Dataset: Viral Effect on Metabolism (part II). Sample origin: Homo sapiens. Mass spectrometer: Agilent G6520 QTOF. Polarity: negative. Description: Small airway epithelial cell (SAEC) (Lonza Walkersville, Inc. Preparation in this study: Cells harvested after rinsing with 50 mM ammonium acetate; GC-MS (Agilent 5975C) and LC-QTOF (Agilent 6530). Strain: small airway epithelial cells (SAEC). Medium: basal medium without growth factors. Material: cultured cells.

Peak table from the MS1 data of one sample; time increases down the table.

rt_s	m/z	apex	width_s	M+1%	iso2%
1083	477.329	1.4e3	43	-	-
1085	255.026	1.8e3	11	-	-
1086	474.277	1.4e3	13	-	-
1086	490.293	1.3e3	17	-	-
1086	392.243	1.3e3	88	-	-
1086	409.276	1.2e3	22	-	-
1087	330.991	1.2e3	26	-	-
1088	463.291	2.4e3	110	38	-
1088	184.986	2.2e3	11	-	-
1089	220.066	1.4e3	121	-	-
1091	129.020	2.3e3	10	-	-
1091	445.287	1.3e3	49	-	-
1091	271.079	1.2e3	6	-	-
1092	249.026	2.5e3	21	-	-
1092	375.182	1.4e3	26	-	-
1092	262.075	1.4e3	127	-	-
1093	365.231	2.1e3	60	-	-
1094	291.100	1.5e3	23	-	-
1094	417.272	1.3e3	25	-	-
1094	415.277	1.2e3	108	-	-
1095	269.044	1.3e3	36	-	-
1097	474.281	1.7e3	56	-	-
1098	449.289	4.1e3	567	-	-
1098	582.369	3.1e3	517	-	-
1098	515.290	1.2e3	38	-	-
1099	171.141	1.5e3	5	-	-
1100	304.170	1.8e3	30	-	-
1100	176.982	1.6e3	59	-	-
1100	418.252	1.5e3	78	-	-
1100	565.320	1.3e3	67	-	-
1103	489.281	2.1e3	15	-	-
1103	423.991	1.3e3	7	-	-
1106	419.270	1.6e3	56	-	-
1106	417.268	1.4e3	53	-	-
1107	287.223	1.3e3	62	-	-
1108	450.313	2.6e3	160	-	-
1108	621.356	1.3e3	149	-	-
1108	318.148	1.2e3	49	-	-
1109	249.024	2.7e3	27	-	-
1109	583.344	1.7e3	240	-	-
1109	180.995	1.3e3	56	-	-
1110	255.027	2.0e3	22	-	-
1112	365.230	2.4e3	63	-	-
1112	499.278	1.5e3	41	-	-
1114	192.070	1.3e3	113	-	-
1114	271.081	1.3e3	39	25	-
1115	265.148	1.4e3	98	-	-
1116	156.950	2.5e3	97	-	-
1116	495.275	1.4e3	37	-	-
1117	955.971	3.1e3	5	-	-
1117	983.998	2.9e3	6	-	-
1117	241.217	1.7e3	26	-	-
1117	197.034	1.7e3	39	-	-
1117	1041.038	1.6e3	9	-	-
1117	281.248	1.4e3	19	-	-
1117	957.971	1.3e3	6	-	-
1118	291.214	1.8e3	204	-	-
1118	291.102	1.2e3	11	-	-
1119	445.290	1.3e3	21	-	-
1120	609.352	1.9e3	105	-	-
1120	460.307	1.2e3	11	-	-
1122	419.275	1.4e3	14	-	-
1123	325.025	1.4e3	8	-	-
1125	440.039	3.1e3	12	-	-
1125	346.056	1.6e3	9	-	-
1125	291.101	1.3e3	43	-	-
1125	485.960	1.2e3	12	-	-
1126	463.022	2.8e3	10	-	-
1126	469.982	1.7e3	10	-	-
1126	503.998	1.3e3	12	-	-
1127	463.976	2.7e3	11	19	-
1127	469.985	2.0e3	11	-	-
1131	188.939	2.6e3	13	-	-
1131	249.027	2.4e3	7	-	-
1133	210.917	1.7e3	20	-	-
1136	476.335	4.0e3	380	-	-
1136	271.078	1.6e3	18	-	-
1137	249.024	2.5e3	7	-	-
1137	359.201	2.0e3	292	-	-
1137	423.277	2.0e3	273	-	-
1137	255.026	1.8e3	72	-	-
1138	215.036	1.2e3	47	-	-
1140	495.278	1.4e3	40	-	-
1143	463.290	2.2e3	103	-	-
1143	404.233	1.2e3	37	-	-
1144	419.269	1.6e3	17	-	-
1145	381.184	1.4e3	148	-	-
1146	220.065	1.4e3	42	-	-
1146	269.044	1.3e3	147	-	-
1147	196.995	2.5e3	126	-	-
1147	232.178	1.5e3	90	-	-
1148	297.202	2.5e3	313	-	-
1148	275.106	1.7e3	406	-	-
1150	375.180	1.4e3	82	-	-
1151	186.984	1.6e3	50	-	-
1152	450.314	2.4e3	129	-	-
1152	477.327	1.4e3	15	-	-
1153	235.181	1.3e3	129	-	-
1154	255.028	1.9e3	7	-	-
1155	474.278	1.4e3	12	-	-
1156	240.052	3.0e3	9	-	-
1157	358.018	2.8e3	8	18	-
1157	364.028	1.5e3	10	-	-
1157	216.052	1.4e3	10	-	-
1158	364.024	1.4e3	10	-	-
1159	234.924	1.3e3	54	-	-
1159	263.037	1.3e3	12	-	-
1162	409.279	1.5e3	112	-	-
1163	461.288	2.1e3	252	-	-
1164	360.971	2.3e3	12	-	-
1164	415.280	1.3e3	40	-	-
1165	516.312	1.2e3	17	-	-
1166	116.999	1.2e3	12	-	-
1168	490.299	1.3e3	51	-	-
1169	312.987	1.3e3	23	-	-
1170	318.262	3.4e3	363	-	-
1170	249.024	2.9e3	29	-	-
1170	156.952	2.4e3	9	-	-
1171	474.280	1.5e3	39	-	-
1171	215.036	1.4e3	44	-	-
1171	625.394	1.2e3	95	-	-
1171	291.104	1.2e3	8	-	-
1172	188.943	2.0e3	12	-	-
1175	435.285	3.9e3	526	-	-
1175	463.997	1.5e3	12	-	-
1175	263.041	1.3e3	5	-	-
1176	489.282	2.3e3	65	-	-
1176	192.903	1.5e3	57	-	-
1177	609.352	1.9e3	159	-	-
1178	365.230	2.2e3	29	-	-
1178	451.312	1.2e3	40	-	-
1178	291.100	1.2e3	18	-	-
1179	176.981	1.6e3	79	-	-
1179	415.278	1.2e3	20	-	-
1181	220.066	1.6e3	42	-	-
1182	475.299	1.6e3	42	-	-
1183	338.989	1.9e3	8	-	-
1183	624.405	1.4e3	100	-	-
1184	621.360	1.3e3	14	-	-
1185	188.939	2.5e3	57	-	-
1185	499.280	1.3e3	4	-	-
1186	186.984	1.4e3	6	-	-
1187	304.169	1.3e3	42	-	-
1187	192.905	1.2e3	10	-	-
1188	276.222	3.0e3	380	-	-
1189	381.182	1.2e3	12	28	-
1190	253.070	2.6e3	92	-	-
1190	418.248	1.3e3	25	-	-
1190	511.285	1.3e3	8	-	-
1192	186.979	1.9e3	27	-	-
1194	301.235	1.4e3	153	-	-
1195	249.026	2.5e3	32	-	-
1195	591.334	1.9e3	155	-	-
1195	325.021	1.8e3	102	-	-
1195	274.054	1.2e3	89	-	-
1195	517.284	1.2e3	21	-	-
1196	489.280	2.2e3	33	-	-
1196	255.028	1.7e3	9	-	-
1197	364.238	2.2e3	305	-	-
1198	419.273	1.7e3	122	-	-
1198	173.079	1.3e3	9	-	-
1201	445.288	1.3e3	44	-	-
1203	475.293	1.5e3	7	-	-
1203	123.034	1.2e3	52	-	-
1204	132.995	1.6e3	11	-	-
1204	404.232	1.4e3	163	-	-
1206	365.232	2.0e3	46	-	-
1206	347.211	1.4e3	101	-	-
1206	116.999	1.2e3	9	-	-
1206	499.282	1.2e3	7	-	-
1207	304.169	1.4e3	40	-	-
1209	310.901	1.6e3	66	-	-
1209	477.330	1.5e3	36	-	-
1209	257.926	1.2e3	25	-	-
1210	473.279	3.5e3	159	43	-
1210	330.996	1.3e3	85	-	-
1211	503.956	3.9e3	9	16	-
1212	234.925	1.8e3	50	-	-
1212	402.010	1.6e3	12	-	-
1214	195.035	1.3e3	37	-	-
1216	263.038	1.5e3	46	-	-
1217	463.293	1.9e3	16	-	-
1218	984.000	1.2e3	23	-	-
1220	286.048	1.3e3	43	-	-
1222	499.274	1.4e3	61	-	-
1223	396.859	1.2e3	22	-	-
1224	526.924	1.4e3	10	-	-
1225	520.915	1.8e3	9	-	-
1225	232.178	1.5e3	185	-	-
1225	409.280	1.4e3	32	-	-
1226	402.993	3.5e3	10	-	-
1226	255.024	1.6e3	22	-	-
1228	463.966	2.0e3	13	-	-
1229	417.268	1.2e3	24	-	-
1234	587.961	1.4e3	17	-	-
1235	176.981	1.4e3	115	-	-
1236	565.929	3.1e3	20	18	16
1236	365.232	1.8e3	24	-	-
1236	208.935	1.4e3	26	-	-
1237	158.926	2.2e3	17	-	-
